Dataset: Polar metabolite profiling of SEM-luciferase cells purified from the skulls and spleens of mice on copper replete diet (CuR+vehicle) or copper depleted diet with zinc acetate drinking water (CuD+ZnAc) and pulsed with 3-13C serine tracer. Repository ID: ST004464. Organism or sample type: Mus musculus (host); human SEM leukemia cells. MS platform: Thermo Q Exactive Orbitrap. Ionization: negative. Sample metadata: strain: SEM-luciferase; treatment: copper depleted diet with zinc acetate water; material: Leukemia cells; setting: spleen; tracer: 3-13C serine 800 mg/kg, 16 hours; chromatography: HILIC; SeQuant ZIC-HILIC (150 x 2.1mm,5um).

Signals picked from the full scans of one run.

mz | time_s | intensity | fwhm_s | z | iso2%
157.022 | 522 | 1.1e7 | 8 | 2 | -
397.000 | 522 | 7.8e6 | 11 | 1 | -
329.031 | 522 | 5.1e6 | 11 | - | -
182.010 | 522 | 4.2e6 | 17 | - | -
169.992 | 522 | 3.6e6 | 126 | - | -
367.053 | 524 | 4.4e7 | 49 | 1 | -
157.015 | 524 | 6.5e6 | 32 | - | -
309.019 | 525 | 6.9e6 | 13 | 1 | -
106.996 | 526 | 1.9e7 | 19 | - | -
123.999 | 526 | 1.1e7 | 68 | - | -
94.981 | 526 | 1.0e7 | 7 | - | -
99.009 | 526 | 7.0e6 | 8 | - | -
214.049 | 527 | 4.3e6 | 11 | - | -
94.981 | 529 | 1.2e7 | 9 | - | -
132.031 | 534 | 1.7e7 | 14 | 1 | -
175.019 | 534 | 1.0e7 | 10 | - | -
99.009 | 534 | 5.8e6 | 6 | - | -
137.041 | 535 | 3.9e6 | 14 | - | -
343.996 | 537 | 4.3e6 | 14 | 1 | -
87.009 | 538 | 9.1e6 | 5 | - | -
153.997 | 540 | 1.0e8 | 29 | - | -
503.056 | 540 | 3.1e7 | 15 | 1 | 7
304.062 | 540 | 2.0e7 | 14 | 1 | 6
435.079 | 540 | 1.4e7 | 16 | 1 | 5
506.060 | 540 | 1.3e7 | 15 | 1 | 8
426.956 | 540 | 1.1e7 | 23 | 1 | 9
75.009 | 540 | 8.9e6 | 6 | - | -
307.066 | 540 | 7.9e6 | 16 | 1 | 6
112.988 | 540 | 5.6e6 | 8 | 1 | -
375.039 | 541 | 1.8e7 | 32 | 1 | -
94.981 | 541 | 1.3e7 | 24 | - | -
393.049 | 541 | 4.9e6 | 40 | - | -
157.015 | 541 | 4.2e6 | 18 | - | -
75.009 | 544 | 1.4e7 | 10 | 1 | -
352.998 | 545 | 6.2e7 | 13 | 1 | 56
356.994 | 545 | 2.2e7 | 13 | 1 | 4
175.995 | 545 | 2.1e7 | 13 | - | -
177.993 | 545 | 7.6e6 | 13 | 2 | -
171.007 | 545 | 5.7e6 | 13 | - | -
176.993 | 546 | 1.2e7 | 13 | 2 | -
106.996 | 550 | 1.4e7 | 6 | - | -
111.009 | 555 | 1.7e7 | 9 | - | -
85.030 | 555 | 6.3e6 | 13 | - | -
348.002 | 555 | 4.1e6 | 14 | 1 | -
101.025 | 556 | 1.3e7 | 44 | - | -
87.009 | 557 | 4.6e7 | 12 | - | -
106.996 | 557 | 1.4e7 | 12 | - | -
339.058 | 557 | 1.1e7 | 15 | 1 | -
128.036 | 557 | 8.7e6 | 7 | - | -
218.031 | 557 | 3.7e6 | 53 | - | -
277.944 | 558 | 2.4e7 | 16 | 1 | 10
145.015 | 559 | 1.2e7 | 30 | 1 | -
99.009 | 560 | 1.3e7 | 15 | - | -
85.030 | 560 | 9.0e6 | 6 | - | -
89.025 | 560 | 4.2e6 | 44 | - | -
87.009 | 561 | 4.6e7 | 6 | 1 | -
111.009 | 561 | 2.6e7 | 7 | 1 | -
385.064 | 561 | 1.0e7 | 59 | - | -
427.055 | 563 | 1.9e7 | 23 | 1 | -
101.025 | 563 | 1.5e7 | 12 | 1 | -
127.004 | 563 | 9.9e6 | 14 | - | -
128.036 | 563 | 9.4e6 | 7 | - | -
117.020 | 563 | 8.5e6 | 16 | 1 | -
409.044 | 564 | 5.6e7 | 22 | - | -
87.009 | 564 | 4.7e7 | 13 | 1 | 1
209.031 | 564 | 4.1e7 | 23 | - | -
165.041 | 564 | 1.9e7 | 25 | - | -
192.023 | 564 | 1.4e7 | 24 | 1 | -
408.048 | 564 | 1.3e7 | 22 | - | -
390.038 | 564 | 1.2e7 | 24 | - | -
94.981 | 564 | 1.1e7 | 10 | - | -
85.030 | 564 | 1.0e7 | 8 | - | -
426.023 | 564 | 7.9e6 | 14 | - | -
606.077 | 564 | 6.3e6 | 15 | 1 | -
426.059 | 564 | 5.1e6 | 23 | - | -
401.059 | 565 | 2.4e7 | 20 | - | -
191.020 | 567 | 2.0e8 | 25 | - | -
423.041 | 567 | 4.8e6 | 21 | - | -
147.030 | 568 | 1.7e8 | 24 | 1 | -
129.020 | 568 | 1.5e8 | 25 | 1 | -
391.034 | 568 | 5.1e7 | 22 | 1 | 3
383.048 | 568 | 2.7e7 | 20 | 1 | 3
101.025 | 568 | 1.5e7 | 6 | - | -
419.069 | 568 | 1.0e7 | 18 | 1 | -
145.015 | 570 | 1.3e7 | 22 | - | -
135.030 | 570 | 1.2e7 | 15 | - | -
341.074 | 570 | 8.3e6 | 28 | 1 | -
410.048 | 570 | 7.8e6 | 22 | 1 | -
83.014 | 570 | 4.3e6 | 29 | 1 | -
152.981 | 570 | 3.5e6 | 32 | - | -
153.997 | 571 | 6.0e7 | 6 | - | -
85.030 | 572 | 9.1e6 | 12 | 1 | -
87.009 | 574 | 3.1e7 | 9 | - | -
135.030 | 574 | 1.2e7 | 10 | - | -
128.036 | 574 | 9.5e6 | 10 | - | -
105.019 | 574 | 7.6e6 | 8 | - | -
347.041 | 579 | 5.2e6 | 15 | 1 | -
175.025 | 580 | 2.4e8 | 10 | - | -
153.997 | 580 | 7.1e7 | 10 | - | -
140.012 | 580 | 1.1e7 | 9 | 1 | -
128.036 | 580 | 9.5e6 | 6 | - | -
245.972 | 580 | 8.1e6 | 20 | - | -
163.025 | 581 | 2.9e7 | 8 | 1 | 1
207.015 | 583 | 2.9e7 | 16 | 1 | 2
75.009 | 583 | 1.5e7 | 15 | - | -
105.019 | 583 | 1.5e7 | 13 | 1 | -
175.025 | 585 | 1.3e8 | 10 | - | -
94.981 | 585 | 1.3e7 | 27 | - | -
128.036 | 588 | 8.7e6 | 15 | - | -
407.029 | 592 | 1.5e7 | 27 | 1 | -
94.981 | 592 | 1.1e7 | 10 | - | -
425.039 | 592 | 8.1e6 | 27 | 1 | 2
423.024 | 592 | 6.8e6 | 23 | - | -
406.033 | 592 | 4.0e6 | 27 | - | -
123.999 | 593 | 8.8e6 | 17 | - | -
111.009 | 594 | 9.0e6 | 10 | - | -
127.004 | 594 | 6.9e6 | 16 | - | -
175.025 | 595 | 1.2e8 | 10 | - | -
96.970 | 595 | 4.4e7 | 26 | - | -
78.959 | 595 | 5.8e6 | 22 | - | -
194.947 | 596 | 5.1e6 | 15 | - | -
176.936 | 596 | 4.9e6 | 15 | - | -
128.036 | 597 | 6.7e6 | 8 | - | -
153.997 | 602 | 6.5e7 | 21 | - | -
127.004 | 602 | 6.0e6 | 7 | - | -
115.004 | 603 | 6.3e6 | 22 | - | -
99.009 | 604 | 3.8e6 | 16 | - | -
153.997 | 606 | 6.8e7 | 6 | - | -
133.015 | 606 | 3.5e7 | 10 | 1 | 1
128.036 | 606 | 7.7e6 | 6 | - | -
175.025 | 607 | 9.8e7 | 28 | - | -
135.030 | 608 | 1.3e7 | 27 | - | -
127.004 | 608 | 5.7e6 | 10 | - | -
173.010 | 609 | 1.5e7 | 27 | - | -
365.038 | 609 | 4.3e6 | 24 | - | -
170.994 | 609 | 4.0e6 | 15 | 1 | -
111.009 | 611 | 1.0e7 | 14 | - | -
123.999 | 611 | 9.1e6 | 22 | - | -
153.997 | 612 | 6.9e7 | 9 | - | -
129.020 | 612 | 2.1e7 | 12 | - | -
323.063 | 612 | 4.0e6 | 37 | 1 | -
136.033 | 618 | 7.2e6 | 6 | - | -
127.004 | 623 | 5.6e6 | 17 | - | -
425.028 | 623 | 5.2e6 | 15 | 1 | -
207.015 | 624 | 5.6e7 | 17 | 1 | 2
135.030 | 625 | 2.5e8 | 19 | 1 | 1
129.020 | 625 | 1.3e7 | 10 | - | -
423.024 | 626 | 1.6e8 | 16 | 1 | -
422.027 | 626 | 3.8e7 | 16 | - | -
437.020 | 626 | 4.0e6 | 13 | - | -
228.997 | 626 | 3.5e6 | 19 | - | -
94.981 | 629 | 1.1e7 | 14 | - | -
153.997 | 631 | 7.4e7 | 22 | - | -
127.004 | 631 | 4.5e6 | 15 | - | -
128.036 | 632 | 8.7e6 | 31 | - | -
379.034 | 632 | 3.8e6 | 28 | 1 | 3
505.990 | 638 | 1.4e7 | 14 | 1 | 6
96.970 | 639 | 9.1e6 | 5 | - | -
263.476 | 639 | 4.8e6 | 17 | 2 | -
527.958 | 639 | 4.6e6 | 19 | 1 | 19
163.025 | 640 | 7.8e6 | 19 | 1 | -
105.019 | 640 | 6.5e6 | 17 | - | -
175.025 | 643 | 6.8e7 | 15 | - | -
96.970 | 643 | 8.3e6 | 23 | - | -
123.999 | 644 | 9.9e6 | 24 | - | -
129.020 | 646 | 1.0e7 | 14 | - | -
127.004 | 646 | 4.2e6 | 61 | - | -
363.039 | 646 | 4.1e6 | 22 | 1 | -
153.997 | 652 | 8.7e7 | 26 | - | -
123.999 | 652 | 1.1e7 | 13 | - | -
94.981 | 652 | 1.1e7 | 34 | - | -
128.036 | 653 | 7.4e6 | 8 | - | -
118.999 | 658 | 1.7e7 | 6 | 1 | 1
175.025 | 661 | 6.7e7 | 11 | - | -
175.025 | 671 | 8.1e7 | 6 | - | -
123.999 | 671 | 1.1e7 | 13 | - | -
153.997 | 672 | 8.6e7 | 11 | - | -
88.988 | 672 | 2.2e7 | 5 | - | -
267.036 | 673 | 5.8e6 | 15 | 1 | -
96.970 | 673 | 5.2e6 | 12 | - | -
165.041 | 677 | 3.1e7 | 14 | 1 | 1
209.031 | 677 | 1.8e7 | 14 | 1 | 2
307.012 | 680 | 8.6e6 | 12 | 1 | 4
88.988 | 681 | 1.3e8 | 8 | 1 | 1
175.025 | 682 | 7.8e7 | 9 | - | -
273.007 | 682 | 3.9e6 | 13 | 1 | -
220.940 | 684 | 1.4e7 | 13 | 1 | 4
123.999 | 684 | 8.5e6 | 7 | - | -
148.955 | 684 | 3.6e6 | 13 | - | -
153.997 | 685 | 7.0e7 | 9 | - | -
96.970 | 689 | 4.0e6 | 15 | - | -
409.044 | 692 | 4.9e6 | 19 | 1 | 3
123.999 | 694 | 1.0e7 | 9 | - | -
96.960 | 698 | 9.1e6 | 15 | - | -
129.020 | 698 | 7.9e6 | 11 | - | -
96.970 | 700 | 4.0e6 | 49 | - | -
94.981 | 701 | 1.1e7 | 29 | - | -
198.004 | 701 | 1.0e7 | 55 | - | -
124.017 | 701 | 5.4e6 | 8 | 1 | -
125.025 | 701 | 5.1e6 | 11 | 1 | -
